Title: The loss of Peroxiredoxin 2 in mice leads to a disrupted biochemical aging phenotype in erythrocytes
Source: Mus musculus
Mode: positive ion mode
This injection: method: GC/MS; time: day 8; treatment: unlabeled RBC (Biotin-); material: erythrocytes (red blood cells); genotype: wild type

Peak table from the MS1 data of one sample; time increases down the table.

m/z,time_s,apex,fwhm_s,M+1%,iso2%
124.8,1015,6.7e4,2,-,-
250.9,1016,9.9e4,1,-,-
280.3,1016,2.1e5,2,-,-
327.9,1016,6.6e4,2,-,-
428.8,1016,7.4e4,2,-,-
219.2,1016,6.7e4,2,-,-
430.1,1016,9.6e4,2,-,-
342.6,1017,1.1e5,2,-,-
194.1,1017,7.4e4,2,-,-
119.0,1017,9.7e4,2,-,-
414.9,1017,6.3e4,4,-,-
269.1,1017,8.0e4,2,-,-
203.9,1017,7.5e4,3,-,-
268.1,1017,7.2e4,1,-,-
251.1,1017,8.1e4,3,-,-
146.4,1018,1.8e5,2,-,-
325.8,1018,7.3e4,2,-,-
205.4,1018,1.7e5,7,-,-
340.2,1018,6.9e4,2,-,-
326.1,1018,6.8e4,2,-,-
96.2,1019,1.8e5,3,12,-
253.1,1019,8.4e4,1,-,-
132.2,1019,7.5e4,3,-,-
77.2,1019,6.7e4,1,-,-
149.2,1019,6.2e4,1,-,-
343.1,1019,1.1e5,3,-,-
428.8,1019,9.5e4,3,-,-
354.7,1020,7.4e4,3,-,-
206.0,1020,2.9e5,6,-,-
148.2,1020,1.6e5,4,-,-
132.7,1020,1.3e5,3,-,-
146.4,1021,1.3e5,2,-,-
204.3,1021,9.0e4,4,-,-
269.2,1021,6.9e4,2,-,-
95.3,1021,6.4e4,3,-,-
267.1,1021,1.8e5,2,-,-
96.7,1021,8.0e4,2,-,-
72.1,1021,1.6e5,3,-,-
253.1,1021,7.7e4,2,-,-
251.1,1021,7.4e4,3,-,-
